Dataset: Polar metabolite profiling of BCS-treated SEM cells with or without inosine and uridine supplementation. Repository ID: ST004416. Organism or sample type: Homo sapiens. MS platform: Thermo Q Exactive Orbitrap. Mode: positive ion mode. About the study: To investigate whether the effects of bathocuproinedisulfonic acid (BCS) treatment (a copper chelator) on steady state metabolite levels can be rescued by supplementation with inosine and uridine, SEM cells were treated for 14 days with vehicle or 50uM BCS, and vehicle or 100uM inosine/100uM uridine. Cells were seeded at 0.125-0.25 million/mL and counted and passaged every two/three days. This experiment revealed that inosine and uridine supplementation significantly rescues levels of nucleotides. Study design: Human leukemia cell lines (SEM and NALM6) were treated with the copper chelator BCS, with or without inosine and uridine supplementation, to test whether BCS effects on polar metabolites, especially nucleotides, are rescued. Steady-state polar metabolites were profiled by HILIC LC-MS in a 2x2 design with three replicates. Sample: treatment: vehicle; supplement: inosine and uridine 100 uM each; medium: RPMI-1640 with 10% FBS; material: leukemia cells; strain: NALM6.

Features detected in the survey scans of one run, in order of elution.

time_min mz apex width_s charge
9.65 357.055 3.5e5 15 -
9.65 744.589 1.1e5 19 -
9.65 290.145 1.0e5 5 -
9.65 305.097 8.4e4 12 -
9.65 141.066 8.3e4 44 -
9.67 158.154 6.0e5 270 -
9.67 492.008 1.7e5 20 -
9.67 164.143 1.3e5 90 -
9.67 155.107 8.6e4 7 -
9.69 302.243 1.4e5 27 -
9.69 128.143 1.1e5 35 -
9.69 361.037 1.0e5 19 -
9.69 114.066 9.0e4 10 -
9.71 408.113 1.8e5 27 -
9.71 412.389 1.6e5 63 -
9.71 81.045 9.7e4 7 -
9.73 319.063 5.3e5 49 -
9.73 312.092 2.4e5 60 -
9.73 106.086 7.7e4 19 -
9.75 599.003 1.7e5 35 -
9.75 667.122 1.6e5 16 -
9.75 263.054 1.5e5 21 -
9.75 599.996 9.1e4 22 -
9.75 175.148 8.7e4 9 -
9.75 247.043 7.5e4 9 -
9.75 291.068 7.4e4 8 -
9.75 200.184 6.3e4 6 -
9.77 223.075 2.0e5 20 -
9.77 442.099 2.0e5 51 -
9.77 868.137 1.4e5 16 -
9.79 230.027 2.6e5 49 -
9.79 244.079 2.6e5 12 -
9.79 447.074 1.9e5 52 -
9.79 431.079 1.4e5 33 -
9.79 460.110 1.0e5 12 -
9.79 396.394 9.1e4 19 -
9.79 385.027 8.3e4 8 -
9.79 314.146 8.3e4 7 -
9.79 371.315 8.2e4 19 -
9.79 315.174 7.5e4 12 -
9.81 203.053 9.2e5 10 -
9.81 347.072 8.7e5 24 -
9.81 232.043 8.6e5 50 -
9.81 317.047 6.1e5 16 1
9.81 598.000 6.0e5 33 -
9.81 214.032 3.2e5 39 -
9.81 245.026 1.5e5 16 -
9.81 157.080 1.2e5 23 -
9.81 261.037 1.2e5 28 -
9.81 844.434 1.1e5 8 -
9.81 401.070 7.2e4 12 -
9.83 329.061 4.7e5 23 -
9.83 457.303 3.5e5 341 -
9.83 234.077 2.4e5 46 -
9.83 110.071 1.1e5 22 -
9.83 198.097 7.6e4 9 -
9.85 369.053 6.1e5 14 1
9.85 273.071 2.2e5 14 -
9.85 346.087 1.2e5 21 -
9.85 164.085 1.0e5 22 -
9.85 333.022 9.8e4 12 -
9.85 360.139 9.5e4 12 -
9.85 176.139 8.9e4 14 -
9.85 138.076 8.9e4 13 -
9.86 289.053 6.9e5 20 -
9.86 102.128 6.0e5 154 -
9.86 299.037 4.1e5 13 1
9.86 243.026 3.0e5 28 -
9.86 230.175 8.4e4 13 -
9.86 315.011 7.9e4 9 -
9.86 182.081 7.5e4 10 -
9.88 277.055 4.5e5 20 -
9.88 195.076 1.3e5 59 -
9.88 192.987 1.2e5 14 -
9.88 327.032 1.1e5 14 -
9.88 449.090 1.0e5 17 -
9.88 396.113 9.0e4 14 -
9.90 231.097 5.3e5 9 -
9.90 318.081 3.4e5 19 -
9.90 185.092 2.4e5 87 -
9.90 277.103 2.2e5 15 -
9.90 213.087 1.8e5 20 -
9.90 424.108 1.3e5 37 -
9.90 500.023 1.2e5 22 -
9.90 295.150 1.1e5 10 -
9.90 415.084 1.1e5 10 -
9.90 263.050 9.6e4 23 -
9.90 222.112 6.9e4 16 -
9.92 491.090 8.7e4 10 -
9.94 489.085 4.2e5 17 -
9.94 345.042 3.9e5 17 -
9.94 363.032 2.8e5 15 -
9.94 404.060 1.3e5 16 -
9.94 504.965 1.2e5 15 -
9.94 243.061 9.8e4 10 -
9.94 242.175 8.0e4 8 -
9.94 143.082 7.4e4 14 -
9.94 202.071 7.0e4 17 -
9.96 205.082 4.5e5 16 -
9.96 281.026 1.8e5 10 -
9.96 677.092 1.4e5 17 -
9.96 297.021 1.1e5 14 -
9.96 463.071 1.1e5 15 -
9.96 414.124 9.9e4 23 -
9.96 313.029 9.7e4 8 -
9.96 237.196 8.8e4 8 -
9.96 276.155 7.5e4 13 -
9.98 340.087 9.7e5 22 1
9.98 200.055 2.8e5 13 -
9.98 274.055 2.5e5 21 -
9.98 367.098 2.4e5 71 -
9.98 273.037 2.1e5 16 -
9.98 403.084 1.8e5 31 -
9.98 228.050 1.4e5 44 -
9.98 307.076 8.8e4 13 -
9.98 160.097 8.7e4 8 -
9.98 143.045 8.2e4 24 -
9.98 169.049 7.6e4 10 -
9.98 158.081 7.3e4 10 -
10.00 305.050 7.0e5 22 1
10.00 291.082 4.9e5 20 -
10.00 252.993 3.9e5 13 -
10.00 181.008 2.5e5 15 -
10.00 182.045 2.2e5 14 -
10.00 135.040 9.4e4 38 -
10.00 383.129 9.3e4 9 -
10.02 348.055 7.5e5 15 1
10.02 393.102 6.1e5 16 -
10.02 249.060 4.4e5 17 -
10.02 227.055 3.7e5 14 -
10.02 171.005 2.7e5 22 -
10.02 482.996 1.6e5 17 -
10.02 469.000 1.6e5 8 -
10.02 286.055 1.3e5 23 -
10.02 225.039 1.3e5 16 -
10.02 173.044 9.4e4 12 -
10.02 165.018 8.7e4 12 -
10.02 123.092 8.3e4 116 -
10.02 172.116 8.1e4 9 -
10.04 275.039 8.8e5 13 1
10.04 259.044 7.6e5 14 1
10.04 219.050 6.1e5 13 -
10.04 589.044 5.0e5 13 1
10.04 447.018 4.8e5 10 -
10.04 386.092 2.7e5 19 -
10.04 484.129 2.6e5 43 -
10.04 201.039 2.2e5 17 -
10.04 349.087 2.0e5 20 -
10.04 396.093 1.9e5 19 -
10.04 172.024 1.7e5 68 -
10.04 448.119 1.4e5 30 -
10.04 97.027 1.4e5 24 -
10.04 411.113 1.4e5 14 -
10.04 452.103 1.3e5 49 -
10.04 426.068 1.3e5 50 -
10.04 426.991 1.2e5 14 -
10.04 446.022 1.2e5 7 -
10.04 611.025 1.1e5 8 -
10.04 175.043 9.7e4 36 -
10.04 183.029 8.9e4 8 -
10.04 169.013 8.7e4 7 -
10.04 282.081 8.5e4 9 -
10.04 400.305 8.1e4 17 -
10.06 304.066 7.1e5 16 -
10.06 167.034 1.9e5 15 -
10.06 139.039 1.1e5 10 -
10.06 241.033 1.0e5 9 -
10.06 361.076 1.0e5 17 -
10.06 356.058 9.1e4 8 -
10.06 351.075 8.8e4 14 -
10.08 334.076 5.3e5 15 -
10.08 335.058 3.1e5 19 -
10.08 213.039 2.0e5 16 -
10.08 287.039 1.9e5 34 -
10.08 458.022 1.2e5 9 -
10.08 476.034 1.1e5 10 -
10.08 506.257 7.7e4 22 -
10.08 229.034 7.2e4 9 -
10.10 363.092 4.7e5 42 -
10.10 313.066 1.8e5 14 -
10.10 438.095 1.6e5 26 -
10.10 345.081 1.3e5 40 -
10.10 265.055 1.3e5 13 -
10.10 113.023 1.1e5 26 -
10.10 292.066 1.1e5 40 -
10.10 130.123 1.1e5 82 -
10.12 403.118 9.3e4 40 -
10.12 233.065 9.1e4 42 -
10.12 171.040 8.4e4 34 -
10.12 305.069 7.3e4 13 -
10.14 97.028 2.3e5 15 -
10.14 191.019 1.8e5 30 -
10.14 81.998 1.6e5 7 -
10.14 331.077 1.4e5 23 -
10.14 381.102 1.1e5 50 -
10.14 379.086 1.1e5 36 -
10.14 760.976 9.5e4 28 -
10.14 285.071 8.5e4 17 -
10.14 237.164 7.9e4 10 -
10.14 348.092 7.8e4 13 -
